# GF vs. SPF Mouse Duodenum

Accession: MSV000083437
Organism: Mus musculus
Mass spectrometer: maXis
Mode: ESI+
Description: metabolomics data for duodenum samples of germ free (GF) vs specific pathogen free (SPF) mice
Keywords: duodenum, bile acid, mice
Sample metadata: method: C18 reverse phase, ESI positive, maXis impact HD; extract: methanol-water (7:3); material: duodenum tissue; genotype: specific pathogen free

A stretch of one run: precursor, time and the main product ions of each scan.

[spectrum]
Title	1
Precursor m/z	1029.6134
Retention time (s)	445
MZ,intensity
504.3016,999
548.2951,726
546.3485,259
505.3085,243
547.3449,213
504.3499,183
462.2608,178
506.3078,157
482.3177,143
546.4125,140
161.9918,129
145.1799,122
508.3435,114
371.2299,112

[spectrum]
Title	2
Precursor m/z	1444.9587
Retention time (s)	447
MZ,intensity
482.3229,999
964.6465,398
483.3268,351
963.6392,255
524.3723,140
464.3052,91
504.3192,80
484.3285,68
204.0914,65
375.7713,61
341.3000,55
966.6689,55
963.7323,54
483.3883,51

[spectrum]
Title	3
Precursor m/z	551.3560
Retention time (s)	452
MZ,intensity
184.0729,999
551.3549,623
489.2857,252
104.1061,241
488.2788,114
222.8928,107
367.3191,106
248.2055,103
549.3619,103
548.2909,100
137.1295,98
465.6686,91
548.3993,87
207.9963,85

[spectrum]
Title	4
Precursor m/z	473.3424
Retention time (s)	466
MZ,intensity
473.3431,999
219.1843,150
95.0891,138
109.1023,133
164.9299,133
253.0935,133
407.3227,131
147.0856,129
213.1667,124
426.8730,124
111.0439,122
319.1805,122
471.3535,122
335.2999,117

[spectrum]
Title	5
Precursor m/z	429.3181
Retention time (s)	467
MZ,intensity
429.3177,999
324.3247,101
124.0896,78
204.1114,78
147.1194,69
373.2441,69
109.1045,67
390.1642,67
86.0992,65
115.0020,63
95.0853,62
427.4609,62
123.0819,61
275.2494,61

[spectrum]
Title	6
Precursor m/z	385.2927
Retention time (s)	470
MZ,intensity
385.2917,999
324.3274,367
240.2753,92
96.0822,91
173.0956,87
196.0866,85
121.0985,82
325.3292,78
351.2835,78
113.1168,77
137.1366,77
281.2442,77
151.1466,76
175.1494,76

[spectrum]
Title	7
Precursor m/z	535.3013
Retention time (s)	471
MZ,intensity
184.0740,999
195.0002,404
104.1084,315
86.0987,143
112.9837,122
68.9474,116
258.1308,116
535.2979,113
185.0834,104
342.3068,103
164.9274,101
184.0986,101
317.1703,101
477.3456,98

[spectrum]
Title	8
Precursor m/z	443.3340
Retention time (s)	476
MZ,intensity
443.3361,999
95.0892,155
96.9904,152
392.4724,136
98.0741,134
203.0535,130
116.0853,128
418.8330,126
227.1425,122
121.1001,120
209.1288,120
261.1770,118
110.1034,116
345.2997,114

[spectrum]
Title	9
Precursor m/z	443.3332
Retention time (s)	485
MZ,intensity
443.3323,999
254.3064,172
320.1653,161
125.0881,152
156.9442,146
277.2350,141
109.1066,137
135.0846,137
123.0797,132
195.0831,130
403.9800,126
359.2341,123
130.8442,119
385.2678,119

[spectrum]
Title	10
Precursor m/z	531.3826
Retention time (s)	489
MZ,intensity
531.3895,999
341.2622,159
301.1558,135
324.2606,133
347.1963,133
121.1004,131
317.1942,131
371.1874,131
109.0606,127
221.1335,123
304.9936,119
389.7588,119
181.0807,117
184.0729,111

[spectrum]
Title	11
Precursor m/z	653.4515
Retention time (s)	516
MZ,intensity
349.2108,999
350.2130,208
353.2689,138
323.1859,112
321.2394,74
351.2391,57
323.2626,43
332.3220,43
471.2415,39
113.1041,37
365.2000,37
245.0875,36
152.9580,35
325.1283,35

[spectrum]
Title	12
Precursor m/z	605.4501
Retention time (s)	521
MZ,intensity
325.2093,999
326.2124,222
327.2249,148
603.4026,131
322.2386,100
324.1530,100
479.2481,96
181.0485,74
526.8784,73
156.0459,69
457.8600,67
88.9441,65
128.0619,65
149.0177,64

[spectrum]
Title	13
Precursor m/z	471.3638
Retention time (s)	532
MZ,intensity
471.3611,999
153.0932,157
165.0576,152
287.1353,152
219.0550,145
178.0207,143
469.2487,143
371.1501,138
314.2458,136
146.0604,133
301.2428,129
164.9325,124
181.0812,124
163.1046,122

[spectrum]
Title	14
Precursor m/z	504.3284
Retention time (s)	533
MZ,intensity
504.3285,999
218.1135,360
445.3118,341
444.3073,275
163.1151,236
332.1832,210
502.3697,206
236.1224,193
190.1274,175
388.2438,167
254.1389,165
240.0036,162
121.1048,154
174.9965,140

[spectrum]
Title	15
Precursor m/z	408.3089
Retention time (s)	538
MZ,intensity
184.0733,999
264.2651,736
250.1786,394
112.9983,292
104.1060,223
80.0578,180
266.2728,180
145.1609,173
98.9856,161
132.1183,157
159.1156,157
177.1677,152
178.1188,152
82.0640,150

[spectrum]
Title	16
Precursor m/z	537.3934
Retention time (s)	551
MZ,intensity
537.3932,999
497.2617,138
282.2742,123
535.2694,116
476.3293,110
229.9520,106
219.0724,104
98.1074,100
171.0901,97
109.1002,95
274.0578,94
535.3386,91
145.0052,90
257.2530,90

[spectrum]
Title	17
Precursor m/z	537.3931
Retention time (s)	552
MZ,intensity
537.3907,999
140.0667,184
535.2698,147
369.2015,144
311.2888,105
535.3201,100
178.0126,94
414.3167,91
236.9495,90
535.3689,90
499.2939,88
284.2890,85
348.1790,81
371.1420,81

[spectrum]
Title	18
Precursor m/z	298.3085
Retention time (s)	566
MZ,intensity
298.3103,999
116.1094,186
119.0833,151
296.3000,115
107.0871,110
158.2014,107
173.1476,105
296.1918,103
139.1107,102
102.0915,100
108.9631,98
164.0857,98
214.0903,97
215.1415,95

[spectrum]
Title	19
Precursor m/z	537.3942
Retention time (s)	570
MZ,intensity
537.3932,999
535.3196,45
211.2381,38
219.0106,38
193.0542,38
229.0125,37
475.3884,33
268.1195,32
284.8156,32
373.2974,32
151.1098,31
129.0855,30
299.3135,30
366.3896,30

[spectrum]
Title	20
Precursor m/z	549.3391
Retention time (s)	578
MZ,intensity
165.0542,999
549.3407,672
437.2175,650
183.0656,579
167.0676,562
546.3707,557
489.3202,551
490.3090,426
139.0850,399
45.9054,388
269.1197,360
350.1811,355
316.9929,349
440.2581,349

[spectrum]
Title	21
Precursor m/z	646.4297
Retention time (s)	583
MZ,intensity
646.4279,999
534.2964,157
280.1557,139
586.4138,138
283.1111,124
362.1615,118
262.1486,114
234.1514,104
644.4092,93
474.2912,92
590.4050,78
281.1552,76
189.1322,74
241.1082,74

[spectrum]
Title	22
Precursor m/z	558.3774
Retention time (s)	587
MZ,intensity
558.3740,999
236.1291,514
446.2473,409
181.1173,359
498.3497,288
448.2715,271
334.1239,266
500.3544,243
153.0927,224
447.2615,219
336.1385,188
237.1311,169
277.2142,164
334.2188,164

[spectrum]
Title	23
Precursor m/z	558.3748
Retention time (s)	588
MZ,intensity
558.3737,999
446.2475,610
500.3713,537
334.1262,379
388.2396,368
448.2657,363
236.1278,348
208.1289,319
254.1353,290
255.1414,264
181.1196,235
501.3670,213
305.1717,185
197.0820,178

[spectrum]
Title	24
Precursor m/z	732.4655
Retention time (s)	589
MZ,intensity
732.4652,999
184.0753,298
306.1721,245
537.3993,197
674.4509,197
672.4515,178
329.0647,154
312.1102,152
124.0872,148
249.1150,146
279.1743,144
325.1889,142
671.4496,138
437.3102,133

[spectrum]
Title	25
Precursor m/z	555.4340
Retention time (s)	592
MZ,intensity
236.1275,999
190.1234,502
391.2802,361
234.1117,331
254.1383,325
252.1232,282
181.1226,250
109.1001,214
206.1181,214
163.1109,206
209.1284,180
192.1161,157
218.1212,157
149.1294,151

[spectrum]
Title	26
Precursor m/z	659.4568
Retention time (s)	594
MZ,intensity
659.4568,999
599.4388,297
600.4311,204
577.4556,185
417.2745,156
413.2720,144
333.1445,139
445.2676,120
548.3262,117
419.2751,107
227.1267,106
175.0962,105
657.3984,105
177.1178,97

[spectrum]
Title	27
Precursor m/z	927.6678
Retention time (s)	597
MZ,intensity
537.3904,999
538.3968,595
539.4000,241
413.2632,103
535.3817,96
534.9126,83
175.1596,75
474.8333,74
538.5323,74
344.8410,72
538.4839,72
443.4124,68
140.0689,67
281.9908,66

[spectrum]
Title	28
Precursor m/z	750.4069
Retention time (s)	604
MZ,intensity
709.3773,999
711.3759,399
710.3940,264
712.3715,177
198.8934,119
227.0849,118
184.8827,112
486.4028,111
709.3063,111
666.6304,107
709.5090,106
583.0357,104
225.0137,101
628.5236,99

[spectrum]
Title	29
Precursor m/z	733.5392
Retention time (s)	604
MZ,intensity
733.5428,999
184.0711,370
219.2072,156
111.0540,154
429.3146,152
363.1767,142
183.0627,138
435.1666,138
372.1642,135
400.1916,135
272.2586,133
609.1974,133
489.4058,131
185.0741,129

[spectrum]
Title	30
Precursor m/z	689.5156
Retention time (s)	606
MZ,intensity
689.5143,999
580.3434,188
686.4216,183
229.1026,157
369.1874,148
134.1110,143
633.4756,136
235.1261,130
436.2961,121
217.0732,118
632.4507,118
303.0667,114
332.2995,114
212.2445,112

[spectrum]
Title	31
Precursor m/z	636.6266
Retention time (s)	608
MZ,intensity
264.2682,999
265.2686,412
381.2791,289
577.4570,252
252.2705,180
250.2565,164
251.1472,157
283.2867,149
553.4244,149
307.1959,145
139.1204,139
235.0139,131
382.2575,131
377.1986,129

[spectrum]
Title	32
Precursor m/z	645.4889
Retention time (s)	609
MZ,intensity
645.4894,999
643.5975,246
350.2590,228
335.2209,223
179.1441,186
235.1326,176
273.1487,176
415.2720,170
133.0840,168
343.7678,165
643.2262,165
309.1250,163
583.4830,163
80.9494,160

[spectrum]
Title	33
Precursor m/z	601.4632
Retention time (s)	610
MZ,intensity
601.4623,999
101.0708,144
390.2768,125
167.1065,112
125.0765,104
443.1902,99
368.8548,96
133.0885,94
148.9838,94
282.2076,94
87.0478,91
342.2616,91
253.1181,90
95.0985,88

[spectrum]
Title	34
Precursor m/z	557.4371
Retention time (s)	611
MZ,intensity
557.4406,999
156.0808,123
355.2685,112
555.3336,97
411.2557,84
177.0962,80
180.1061,80
172.0807,78
165.1572,76
223.0910,76
429.2913,74
411.3330,72
554.3629,69
89.0647,68

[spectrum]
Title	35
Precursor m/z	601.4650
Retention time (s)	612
MZ,intensity
601.4656,999
421.2555,180
372.2728,150
240.0810,144
90.9786,140
163.0741,135
290.9574,133
413.2657,133
592.1635,129
167.0684,127
269.1394,127
166.0986,121
214.1837,121
319.1841,121

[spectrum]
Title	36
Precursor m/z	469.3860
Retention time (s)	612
MZ,intensity
469.3833,999
239.1548,99
467.2351,98
189.0909,94
413.3586,91
141.1274,90
93.0704,88
102.0667,85
182.0883,84
111.0942,83
243.1369,83
383.2839,83
413.3061,81
449.3053,80

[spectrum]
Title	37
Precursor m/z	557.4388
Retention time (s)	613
MZ,intensity
557.4373,999
409.3289,60
536.2066,60
95.0853,58
223.1369,58
103.0532,57
549.2751,56
109.1026,54
363.1651,54
255.2296,52
291.1985,52
333.0327,52
134.0837,50
445.3537,50

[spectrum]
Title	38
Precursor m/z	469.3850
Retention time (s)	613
MZ,intensity
469.3850,999
95.0872,78
213.0653,77
467.5336,77
254.2524,64
185.1402,59
155.0746,57
359.3320,56
467.2565,56
155.1019,54
111.0419,53
387.3345,53
467.3574,53
461.9626,52

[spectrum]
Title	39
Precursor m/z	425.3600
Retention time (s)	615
MZ,intensity
425.3589,999
181.0114,104
183.0578,104
369.3443,104
123.0464,101
324.3276,101
109.1051,99
125.1012,94
423.1476,93
95.0876,90
207.1068,90
255.1244,90
298.2689,90
47.0669,88

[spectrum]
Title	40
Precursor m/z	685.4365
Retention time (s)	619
MZ,intensity
685.4315,999
232.1428,164
307.1644,158
286.0146,140
233.1754,136
552.3351,135
382.8794,129
205.0125,120
549.2654,120
576.3749,118
235.1539,115
262.0643,113
331.2066,111
470.0985,111

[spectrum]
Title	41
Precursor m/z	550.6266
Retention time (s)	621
MZ,intensity
550.6246,999
172.0775,288
156.0823,199
355.2752,197
510.3555,195
317.1006,191
310.2556,164
108.8427,139
45.9162,137
216.0510,131
350.2253,131
126.8972,124
307.1254,122
381.2222,122

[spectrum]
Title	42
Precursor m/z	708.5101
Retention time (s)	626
MZ,intensity
607.3905,999
663.4493,767
551.3264,424
552.3288,256
608.3898,233
495.2624,218
664.4525,159
496.2708,145
706.4702,101
497.2691,100
371.1677,89
609.3947,83
706.5721,82
175.1358,81

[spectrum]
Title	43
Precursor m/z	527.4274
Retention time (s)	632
MZ,intensity
527.4283,999
382.3384,170
525.4247,137
112.1189,135
289.1425,129
247.2140,127
263.1656,127
427.4723,127
525.7255,123
273.0634,117
96.0801,115
107.0872,113
183.0550,111
409.2180,111

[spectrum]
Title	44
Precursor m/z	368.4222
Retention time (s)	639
MZ,intensity
368.4230,999
88.0783,141
161.1451,141
163.1473,123
200.2041,123
111.0814,117
242.9937,115
119.0897,113
172.0819,111
259.2010,111
271.1644,111
325.2420,111
175.0253,105
309.1736,105

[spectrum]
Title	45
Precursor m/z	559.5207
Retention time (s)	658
MZ,intensity
559.5197,999
518.7073,90
333.0349,84
511.5473,77
515.4076,77
125.0866,76
115.0732,70
121.1059,68
258.1869,68
557.4998,67
126.1003,66
175.1270,66
227.1081,66
312.9314,65

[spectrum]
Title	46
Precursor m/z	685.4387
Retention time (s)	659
MZ,intensity
685.4374,999
431.3931,191
385.0826,146
371.2328,142
432.7939,136
184.0556,134
572.3389,128
237.1777,122
186.1244,118
351.1813,118
360.2993,118
483.2471,118
435.2745,114
683.3538,114

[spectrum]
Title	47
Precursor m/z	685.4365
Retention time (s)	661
MZ,intensity
685.4352,999
683.4407,302
387.1659,189
113.0174,174
256.0557,162
450.3761,156
476.3729,153
371.1652,151
385.2595,149
475.2932,144
193.0807,142
182.0936,140
229.1510,140
379.1465,140

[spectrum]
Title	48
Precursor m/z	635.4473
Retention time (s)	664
MZ,intensity
635.4460,999
633.4365,799
220.1651,262
521.3059,256
523.3271,237
242.1550,212
465.2530,203
194.9938,197
121.0567,187
577.4006,187
581.2522,187
523.3968,184
179.0669,181
267.1469,181

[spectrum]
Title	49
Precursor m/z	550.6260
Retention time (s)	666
MZ,intensity
550.6234,999
313.1755,251
233.2305,172
248.1019,147
97.0644,143
448.0322,143
490.4001,143
262.2565,137
276.9823,137
547.3364,137
103.0366,133
190.9014,129
483.1724,126
110.0737,124

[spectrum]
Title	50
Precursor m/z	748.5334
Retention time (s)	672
MZ,intensity
748.5332,999
184.9004,222
291.1998,211
338.8380,205
407.2847,202
477.7519,196
232.1319,193
329.1964,193
745.1613,185
247.2062,182
242.0112,176
746.4859,176
177.1342,173
219.1237,173

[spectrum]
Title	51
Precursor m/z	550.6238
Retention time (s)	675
MZ,intensity
550.6252,999
496.2018,190
217.1285,182
90.9803,168
124.0891,133
265.0777,133
242.9317,129
503.3208,129
223.1747,126
184.8908,124
269.0995,124
359.1800,122
470.5282,122
248.9889,117

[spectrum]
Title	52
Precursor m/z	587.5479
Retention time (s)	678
MZ,intensity
587.5458,999
307.2522,140
187.0414,138
364.2934,138
279.1884,132
546.3634,128
325.1719,126
207.0588,124
205.0443,119
296.9188,119
184.8918,117
315.1562,117
585.4857,117
255.0617,115

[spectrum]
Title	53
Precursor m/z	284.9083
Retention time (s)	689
MZ,intensity
283.2747,999
228.8952,865
82.9451,741
224.1445,741
226.1022,721
136.0751,700
242.1368,700
113.0957,690
95.0523,679
135.0013,649
173.1322,649
217.0765,628
109.0650,607
241.1250,556

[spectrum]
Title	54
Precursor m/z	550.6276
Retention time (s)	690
MZ,intensity
550.6259,999
317.1738,181
299.1488,176
547.8735,174
205.0382,169
548.3807,158
223.0941,153
196.9198,151
512.2812,151
323.2171,146
548.4366,146
185.1564,142
326.8870,140
218.9167,137

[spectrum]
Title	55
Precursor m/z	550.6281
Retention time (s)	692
MZ,intensity
550.6291,999
524.2643,178
182.9737,161
107.9672,156
326.3158,146
259.1218,141
82.9469,139
486.9042,133
177.1281,131
491.2872,131
138.1023,129
149.9904,129
294.1297,129
231.0961,126

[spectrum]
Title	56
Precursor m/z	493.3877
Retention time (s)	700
MZ,intensity
493.3892,999
381.2629,916
269.1378,305
357.2149,179
382.2666,150
257.0949,148
97.0476,139
180.9723,139
189.1765,139
256.0569,139
125.0929,134
400.4492,134
153.1244,132
223.1347,132

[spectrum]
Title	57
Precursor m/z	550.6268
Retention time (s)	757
MZ,intensity
550.6263,999
315.1909,170
294.0275,112
87.0425,102
417.2926,102
457.2153,102
419.4149,99
359.2264,97
216.9214,94
191.0011,93
389.1754,91
217.0941,90
347.1861,90
512.4658,90

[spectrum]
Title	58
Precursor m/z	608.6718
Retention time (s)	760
MZ,intensity
282.3186,999
520.5843,468
283.3206,368
521.5782,281
605.4942,257
317.1324,250
606.4894,246
540.6085,239
266.8463,236
406.2898,236
284.3290,225
228.0999,222
90.9809,219
197.0906,215

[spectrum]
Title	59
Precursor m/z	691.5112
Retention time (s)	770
MZ,intensity
691.5105,999
689.5000,336
689.4423,315
324.9929,198
124.0854,169
508.3309,160
287.1866,155
646.2928,153
148.9797,148
176.0666,148
427.1331,143
234.0099,138
297.1690,138
306.9980,138

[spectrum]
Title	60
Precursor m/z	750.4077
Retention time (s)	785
MZ,intensity
709.3807,999
711.3810,510
712.3821,475
710.3902,342
173.1193,162
242.9574,147
249.0652,138
226.9509,133
709.5659,133
289.2475,127
311.0089,127
362.9245,122
283.1143,115
554.4119,115
